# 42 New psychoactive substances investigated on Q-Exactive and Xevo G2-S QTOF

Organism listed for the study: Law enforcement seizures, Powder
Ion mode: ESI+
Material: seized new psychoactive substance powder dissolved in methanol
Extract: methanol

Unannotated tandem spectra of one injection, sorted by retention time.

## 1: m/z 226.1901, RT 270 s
131.0730 46
132.0760 4
139.0308 8
166.0417 100
167.0257 14
167.0450 10
168.0388 29
169.0226 4
184.0523 13
186.0494 4
208.0885 15
210.0851 4

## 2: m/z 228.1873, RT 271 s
131.0730 65
132.0763 12
141.0279 8
166.0417 68
167.0279 12
167.0473 22
168.0388 100
169.0251 15
169.0442 11
184.0525 8
186.0493 14
208.0887 9
210.0855 14
226.0992 41

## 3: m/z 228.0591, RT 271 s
131.0731 63
132.0764 12
139.0311 11
166.0419 100
167.0262 11
167.0456 17
168.0389 76
169.0251 13
169.0425 8
184.0549 13
186.0494 9
208.0886 15
210.0889 11
226.0991 54

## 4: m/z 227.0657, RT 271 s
130.0668 4
131.0730 54
132.0769 4
139.0308 10
141.0297 3
166.0418 100
167.0279 15
167.0471 13
168.0389 47
169.0227 6
184.0521 14
186.0497 6
208.0885 15
210.0890 7

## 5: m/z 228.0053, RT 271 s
131.0729 72
132.0763 10
139.0308 10
166.0417 100
167.0257 17
167.0450 19
168.0388 84
169.0226 14
169.0420 9
184.0522 13
186.0493 11
208.0887 14
210.0854 13
226.0990 60

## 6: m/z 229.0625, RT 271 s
130.0671 3
131.0731 42
132.0765 11
141.0279 8
166.0420 5
167.0454 15
168.0389 100
169.0228 15
169.0425 10
186.0492 10
209.0957 4
210.0859 14
227.1027 11

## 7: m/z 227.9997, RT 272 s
131.0731 79
132.0777 8
139.0327 10
166.0418 100
167.0258 17
167.0474 16
168.0389 73
169.0227 14
169.0443 4
184.0551 12
186.0517 7
208.0887 14
210.0892 10
226.0990 60

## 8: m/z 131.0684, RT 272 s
58.0476 43
88.0769 100
89.0610 57
90.9778 88
118.9471 51
129.1034 52

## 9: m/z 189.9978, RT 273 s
82.0144 5
86.9943 6
100.0248 14
105.0036 5
110.0103 13
118.0354 5
124.9612 4
128.0194 100
146.0298 23
149.0238 4
151.0357 7
164.9832 12
166.9814 18

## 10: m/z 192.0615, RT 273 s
59.0501 5
82.0153 5
86.9933 8
100.0248 16
105.0037 7
110.0090 13
118.0351 5
128.0194 100
129.0222 16
130.0184 12
146.0298 23
147.0312 4
151.0355 6
166.9837 3

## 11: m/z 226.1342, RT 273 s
131.0730 39
139.0309 8
166.0418 100
167.0259 15
167.0450 11
168.0391 27
169.0251 3
184.0526 15
186.0521 4
208.0888 12
210.0891 5

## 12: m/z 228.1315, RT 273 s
131.0730 72
132.0764 10
139.0309 11
166.0418 100
167.0279 17
167.0474 22
168.0390 100
169.0229 16
169.0445 10
184.0524 9
186.0493 10
208.0887 13
210.0858 16
226.0992 60

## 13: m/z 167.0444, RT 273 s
84.9603 100
89.0612 4
102.9718 12
125.9881 3
128.0206 4
131.0729 19
139.0324 4
143.9987 5
167.0476 4

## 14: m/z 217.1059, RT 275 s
56.0020 6
92.9506 9
111.0456 36
155.0721 45
173.0702 6
173.0834 38
215.1260 58
217.1054 100

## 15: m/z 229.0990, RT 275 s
130.0669 4
131.0731 55
132.0765 13
141.0279 11
166.0443 4
167.0452 13
168.0185 6
168.0389 100
169.0228 17
169.0423 13
186.0524 11
210.0857 12
227.1026 6
229.0993 12

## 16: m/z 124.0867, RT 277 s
56.9660 3
79.0186 11
79.0554 2
83.0617 2
84.9611 6
88.0246 8
106.0665 3
122.0967 63
124.0871 100

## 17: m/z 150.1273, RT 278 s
68.9836 6
82.0153 11
86.9943 14
89.0612 40
100.0248 42
105.0037 22
110.0102 14
118.0352 20
123.0156 7
128.0194 100
129.0209 11
134.0619 8
146.0299 28
150.1277 60

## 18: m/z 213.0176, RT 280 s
84.9603 88
88.0771 27
88.1030 3
88.9531 100
95.0866 4
102.9715 7
106.9643 7
125.9879 14
129.9809 15
135.1178 3
143.9967 34
147.9896 23
171.1513 3

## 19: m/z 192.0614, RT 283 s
59.0500 5
82.0153 5
86.9942 7
100.0248 14
105.0037 7
110.0103 13
118.0353 6
128.0193 100
129.0222 16
130.0184 10
146.0297 23
147.0330 3
151.0356 6
166.9837 3

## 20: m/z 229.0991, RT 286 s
130.0667 3
131.0730 56
132.0765 13
141.0279 12
166.0441 5
167.0454 11
168.0388 100
169.0250 15
169.0443 13
186.0493 11
210.0856 15
211.0921 4
227.1058 7
229.1003 11

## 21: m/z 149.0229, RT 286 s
64.9280 21
82.0151 5
86.9941 6
89.0602 15
100.0248 22
105.0039 9
105.9554 5
110.0103 5
118.0354 8
123.9645 100
128.0193 49
146.0297 13
146.9808 7
149.0235 9

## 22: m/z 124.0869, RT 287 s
79.0192 8
83.0616 3
84.9612 9
88.0246 9
96.0455 2
97.0296 2
122.0966 63
124.0870 100

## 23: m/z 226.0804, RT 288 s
90.9772 6
113.9637 3
131.0730 41
139.0308 7
147.0679 5
166.0417 100
167.0257 16
167.0450 10
168.0389 26
169.0226 4
184.0520 11
186.0495 4
208.0886 15
210.0856 4

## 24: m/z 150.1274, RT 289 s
68.9836 8
82.0154 12
86.9943 15
89.0603 36
100.0248 40
105.0037 21
110.0090 12
118.0353 17
128.0194 100
129.0220 9
134.0601 11
146.0298 25
150.1277 69

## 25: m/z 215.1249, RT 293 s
55.9685 5
84.9611 46
88.0771 5
92.9509 12
111.0451 9
130.1748 6
143.9984 7
155.0723 24
157.0886 7
173.0836 28
215.1253 100

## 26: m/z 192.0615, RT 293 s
59.0499 4
82.0143 6
86.9942 7
100.0247 14
105.0036 6
110.0088 12
118.0351 5
128.0192 100
129.0221 16
130.0183 12
146.0297 24
147.0327 3
151.0353 6

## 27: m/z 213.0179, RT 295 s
81.0712 4
84.9602 95
88.0771 29
88.9532 100
95.0868 4
102.9718 18
106.9646 18
125.9877 23
129.9806 15
133.0873 4
135.1184 4
143.9969 33
147.9916 26
171.1509 4

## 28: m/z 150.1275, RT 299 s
68.9834 5
82.0153 7
86.9942 13
89.0602 41
100.0258 40
105.0048 22
110.0104 9
118.0365 16
123.0155 6
128.0193 100
129.0221 9
134.0618 9
146.0298 25
150.1276 57

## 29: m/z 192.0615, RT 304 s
59.0500 4
82.0144 5
86.9943 8
100.0248 14
105.0037 7
110.0090 13
118.0352 6
128.0194 100
129.0222 17
130.0184 11
146.0298 24
147.0311 5
151.0356 7
166.9814 4

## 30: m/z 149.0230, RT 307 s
64.9280 18
82.0153 6
86.9943 7
89.0603 13
100.0248 21
105.0048 10
105.9556 5
110.0105 6
118.0353 8
123.9645 100
128.0194 49
146.0298 11
146.9822 6
149.0235 9

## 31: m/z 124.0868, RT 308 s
56.9660 5
79.0193 11
83.0615 2
84.9613 8
88.0246 7
106.0664 2
122.0966 71
124.0870 100

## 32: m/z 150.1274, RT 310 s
68.9835 6
82.0143 12
86.9932 18
89.0602 45
100.0247 43
101.0266 6
105.0036 27
110.0089 11
118.0350 20
128.0193 100
129.0220 11
134.0617 13
146.0298 23
150.1277 59

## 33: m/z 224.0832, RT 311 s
84.9604 9
113.9640 46
131.0731 32
131.9743 13
139.0327 7
141.9606 23
147.0698 15
159.9691 30
166.0418 100
167.0281 18
182.0365 12
184.0552 14
208.0889 19
224.0870 11

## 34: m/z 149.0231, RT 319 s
64.9280 20
86.9941 5
89.0602 11
100.0247 13
105.0038 10
105.9555 5
110.0101 4
118.0365 5
123.9645 100
124.9693 5
128.0193 39
146.0299 8
146.9821 6
149.0231 8

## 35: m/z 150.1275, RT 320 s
68.9834 5
82.0152 11
86.9933 16
89.0603 41
100.0248 39
105.0036 22
110.0102 9
118.0352 17
128.0193 100
129.0222 9
134.0601 12
146.0297 23
150.1277 67

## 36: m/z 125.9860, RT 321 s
58.0663 3
73.0603 3
81.0714 5
83.0614 4
84.9612 20
124.0871 100

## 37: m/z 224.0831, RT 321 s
84.9612 13
113.9653 61
131.0730 32
131.9745 17
141.9586 40
143.9985 10
147.0697 21
159.9692 44
166.0419 100
167.0259 17
182.0368 16
184.0551 16
208.0889 17
224.0841 14

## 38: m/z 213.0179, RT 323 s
79.0271 3
81.0711 4
84.9603 89
88.0771 19
88.9532 100
96.8722 3
102.9719 17
106.9648 20
111.0809 3
125.9878 24
129.9805 8
143.9968 34
147.9917 24

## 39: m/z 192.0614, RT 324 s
59.0504 4
82.0145 5
86.9942 8
100.0247 14
105.0036 7
110.0089 13
118.0351 5
128.0193 100
129.0221 16
130.0167 12
146.0297 24
147.0330 4
151.0356 7
166.9836 3

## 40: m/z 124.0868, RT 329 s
56.9658 3
79.0186 10
83.0616 3
84.9611 8
88.0238 12
122.0965 58
124.0870 100

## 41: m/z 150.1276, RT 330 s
68.9837 6
82.0145 12
86.9943 16
89.0603 43
100.0248 44
105.0037 22
110.0103 11
118.0352 14
123.0155 5
128.0194 100
129.0220 12
134.0619 8
146.0318 26
150.1277 74

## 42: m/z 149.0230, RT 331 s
64.9280 19
86.9942 5
89.0602 12
100.0247 15
105.0047 7
105.9555 5
110.0102 4
118.0364 5
123.9645 100
124.9693 6
128.0193 35
146.0299 10
146.9822 6
149.0231 7

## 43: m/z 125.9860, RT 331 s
58.0662 4
81.0711 4
84.9610 23
96.9319 3
109.0771 6
124.0402 5
124.0778 19
124.0870 100

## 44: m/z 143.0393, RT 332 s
62.9298 13
79.0185 11
88.0237 11
103.9572 7
120.0252 3
121.9663 100

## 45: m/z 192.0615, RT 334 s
59.0500 4
82.0152 5
86.9942 7
100.0247 16
105.0036 8
110.0089 13
118.0351 5
128.0193 100
129.0221 16
130.0183 10
146.0297 21
147.0307 3
151.0356 7
166.9812 3

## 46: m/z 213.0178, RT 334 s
84.9604 84
88.0764 23
88.9532 100
95.0866 4
102.9719 16
106.9645 14
125.9879 18
129.9809 15
130.0557 4
143.9966 32
147.9897 29
162.0094 4
194.0754 4
197.1246 3

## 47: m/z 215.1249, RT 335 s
53.0281 5
84.9603 43
92.9505 19
111.0450 12
128.1542 6
143.9983 8
155.0714 23
173.0815 11
181.1233 9
215.1257 100

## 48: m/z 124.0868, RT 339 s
56.9659 3
79.0185 13
81.0707 2
83.0618 3
84.9610 7
88.0238 16
122.0966 63
124.0870 100

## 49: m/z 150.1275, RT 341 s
68.9835 6
82.0143 13
86.9933 17
89.0603 40
100.0247 41
105.0037 25
110.0089 11
118.0351 18
123.0155 6
128.0194 100
129.0221 8
134.0601 13
146.0298 25
150.1277 77

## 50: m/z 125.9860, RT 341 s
58.0663 4
81.0711 5
83.0615 4
84.9603 18
124.0778 14
124.0870 100

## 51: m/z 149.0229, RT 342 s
64.9280 20
82.0151 4
86.9942 5
89.0603 11
100.0247 13
105.0036 8
105.9552 5
110.0100 4
118.0353 7
123.9644 100
128.0193 37
146.0299 9
146.9802 6
149.0251 7

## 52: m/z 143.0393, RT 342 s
62.9298 13
79.0184 12
88.0236 13
103.9571 6
121.9662 100

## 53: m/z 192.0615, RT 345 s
59.0500 4
82.0144 5
86.9942 7
100.0247 14
105.0037 6
110.0089 12
118.0351 5
128.0193 100
129.0221 15
130.0184 11
146.0298 24
147.0332 3
151.0356 7

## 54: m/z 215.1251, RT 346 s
56.9595 5
83.0503 9
84.9612 36
88.0771 14
92.9506 18
111.0452 12
155.0725 26
173.0828 15
181.0883 9
181.1243 9
213.1629 9
215.1289 100

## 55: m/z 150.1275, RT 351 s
68.9835 4
82.0153 8
86.9943 14
89.0603 40
100.0248 39
105.0037 22
110.0103 13
118.0352 17
123.0155 5
128.0194 100
129.0226 10
134.0618 10
146.0298 27
150.1277 78

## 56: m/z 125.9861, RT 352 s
81.0711 6
84.9612 25
102.9716 4
109.0774 3
120.9824 4
124.0784 13
124.0870 100

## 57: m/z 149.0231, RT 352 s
64.9280 22
86.9934 6
89.0603 10
100.0249 14
105.0048 7
105.9553 5
110.0105 5
118.0352 6
123.9646 100
124.9688 6
128.0194 38
146.0301 9
146.9821 6
149.0253 6

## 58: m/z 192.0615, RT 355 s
59.0499 3
68.9835 4
82.0143 8
86.9932 12
100.0247 22
101.0267 4
105.0035 12
110.0102 13
118.0350 7
128.0192 100
129.0221 16
130.0184 14
146.0296 20
151.0355 7

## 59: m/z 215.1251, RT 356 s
84.9605 56
88.0767 9
88.9541 8
92.1171 11
92.9507 17
101.0608 9
102.9722 9
111.0454 24
129.0263 7
143.9977 8
155.0712 13
173.0824 32
181.0889 10
215.1254 100

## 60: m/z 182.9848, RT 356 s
72.9386 7
84.9603 100
90.9492 6
98.9857 21
102.9707 16
113.9640 56
120.9825 6
123.0815 4
125.9866 11
127.0170 8
131.9744 28
141.9603 9
143.9986 21
159.9695 17

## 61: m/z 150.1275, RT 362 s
68.9835 6
82.0152 9
86.9932 16
89.0603 41
100.0248 39
105.0037 25
110.0103 9
118.0351 16
123.0150 4
128.0193 100
129.0219 11
134.0618 10
146.0297 23
150.1277 70

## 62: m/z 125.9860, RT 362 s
58.0662 4
81.0709 5
84.9602 23
124.0783 13
124.0870 100

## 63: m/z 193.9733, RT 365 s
82.0144 7
86.9942 13
89.0602 14
100.0247 25
102.0224 10
105.0036 13
110.0103 12
118.0351 8
128.0193 100
129.0221 27
130.0184 34
146.0298 21
148.0270 8
151.0353 7

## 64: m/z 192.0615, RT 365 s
59.0500 4
82.0144 5
86.9942 7
100.0247 14
105.0036 8
110.0103 13
118.0352 5
128.0193 100
129.0221 17
130.0184 11
146.0297 26
147.0331 4
151.0353 8

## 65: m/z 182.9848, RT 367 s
56.9434 3
72.9385 7
84.9603 100
90.9488 3
98.9847 23
102.9718 16
113.9640 64
123.0820 6
125.9879 9
127.0172 8
131.9759 25
141.9588 14
143.9970 16
159.9695 17

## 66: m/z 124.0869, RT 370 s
56.9658 3
79.0186 15
83.0615 3
84.9612 7
88.0238 13
122.0967 77
124.0871 100

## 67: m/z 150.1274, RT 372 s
68.9836 6
82.0152 11
86.9942 14
89.0603 36
100.0248 40
105.0037 24
110.0105 8
118.0366 19
124.9694 5
128.0193 100
129.0223 12
134.0619 10
146.0298 25
150.1277 83

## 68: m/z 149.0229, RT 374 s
64.9280 22
82.0151 4
86.9942 3
89.0602 10
100.0247 13
105.0036 6
105.9554 5
118.0353 5
123.9644 100
124.9692 6
128.0193 31
146.0296 8
146.9801 5
149.0231 6

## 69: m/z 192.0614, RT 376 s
59.0500 3
82.0144 6
86.9942 6
100.0248 15
105.0037 6
110.0103 12
118.0351 5
128.0194 100
129.0221 16
130.0184 11
146.0298 22
147.0310 4
148.0292 4
151.0355 7

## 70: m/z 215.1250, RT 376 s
83.0503 8
84.9604 40
88.0770 10
88.9538 7
92.9507 11
111.0454 7
132.9033 6
143.9987 8
155.0713 20
173.0832 10
181.1240 8
210.0957 6
213.1489 23
215.1254 100

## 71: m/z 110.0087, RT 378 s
69.0461 23
70.0666 78
81.0710 18
108.0823 100

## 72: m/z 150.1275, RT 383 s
68.9836 8
82.0152 12
86.9932 16
89.0602 38
100.0247 44
105.0036 22
110.0101 10
118.0350 19
128.0193 100
129.0206 9
134.0605 10
146.0296 25
148.1129 4
150.1276 92

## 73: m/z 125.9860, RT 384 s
58.0663 4
81.0711 4
84.9611 20
124.0406 3
124.0870 100

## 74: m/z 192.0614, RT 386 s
59.0500 4
82.0144 5
86.9942 7
100.0248 15
105.0037 7
110.0102 12
118.0351 5
128.0194 100
129.0204 15
130.0167 12
146.0298 21
147.0327 4
151.0355 7
166.9814 3

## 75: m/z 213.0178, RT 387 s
84.9603 85
88.0771 26
88.9532 100
99.0453 3
102.9711 10
106.9647 16
125.9879 14
129.9805 11
143.9968 27
147.9916 29
159.1055 4

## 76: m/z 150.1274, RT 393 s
68.9835 6
82.0143 10
86.9941 14
89.0602 38
100.0248 37
105.0036 19
110.0092 12
118.0351 12
128.0193 100
129.0219 8
134.0599 10
146.0298 25
150.1277 90

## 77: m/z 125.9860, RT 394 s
58.0662 4
83.0615 3
84.9611 18
124.0871 100

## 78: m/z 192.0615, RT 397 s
59.0500 4
68.9828 3
82.0144 6
86.9941 7
100.0247 16
105.0036 7
110.0101 11
118.0350 6
128.0192 100
129.0203 16
130.0183 11
146.0296 24
147.0308 4
151.0353 7

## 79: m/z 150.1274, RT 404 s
68.9836 6
82.0152 11
86.9943 16
89.0603 40
100.0248 40
105.0036 23
110.0104 11
118.0353 19
123.0158 6
128.0193 100
129.0208 8
134.0619 12
146.0299 27
150.1277 86

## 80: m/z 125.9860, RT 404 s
58.0665 3
83.0613 3
84.9612 12
124.0778 17
124.0870 100

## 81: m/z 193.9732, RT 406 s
82.0145 7
86.9942 15
89.0612 10
100.0247 21
102.0223 8
105.0048 11
110.0103 12
118.0365 9
128.0194 100
129.0221 27
130.0185 38
146.0297 23
148.0292 7
151.0361 7

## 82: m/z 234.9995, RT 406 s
50.9932 4
93.9634 6
101.0606 18
152.9470 54
170.9576 100
194.0992 24
217.1090 13

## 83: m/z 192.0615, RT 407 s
59.0499 4
82.0144 5
86.9942 7
100.0248 16
105.0036 7
110.0103 13
118.0351 5
128.0193 100
129.0220 16
130.0167 11
146.0298 24
147.0331 4
151.0354 8

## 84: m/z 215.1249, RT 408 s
61.8881 5
84.9612 44
92.9510 23
111.0454 15
125.9872 7
139.0766 7
143.9981 8
155.0721 10
163.1134 6
181.1239 13
213.1483 10
215.1255 100

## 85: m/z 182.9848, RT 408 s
56.9660 3
72.9383 4
84.9603 100
98.9846 20
102.9707 16
113.9639 53
120.9820 4
125.9879 12
127.0165 4
131.9743 25
141.9602 9
143.9967 22
159.9690 21

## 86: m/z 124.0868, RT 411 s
56.9658 3
79.0186 12
83.0617 2
84.9609 5
88.0238 12
122.0966 75
124.0871 100

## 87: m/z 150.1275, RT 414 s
68.9835 7
82.0153 10
86.9941 16
89.0602 37
100.0247 43
105.0048 21
110.0089 12
118.0350 17
123.0155 6
128.0193 100
129.0222 10
134.0601 12
146.0297 30
150.1277 84

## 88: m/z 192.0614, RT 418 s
59.0500 3
82.0144 6
86.9943 7
100.0258 15
105.0036 8
110.0089 11
118.0365 5
128.0193 100
129.0222 17
130.0185 12
146.0297 23
147.0328 4
151.0353 8

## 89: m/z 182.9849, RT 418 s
72.9385 9
84.9603 100
97.9700 3
98.9846 22
102.9707 19
113.9639 59
120.9819 6
125.9877 11
127.0169 4
131.9743 25
141.9607 9
143.9986 23
159.9713 16

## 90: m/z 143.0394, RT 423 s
62.9298 14
79.0185 10
88.0237 7
103.9571 7
121.9663 100

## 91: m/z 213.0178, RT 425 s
84.9604 64
88.0773 18
88.9532 100
102.9716 11
106.9648 14
125.9877 12
129.9809 12
143.9969 22
147.9918 19
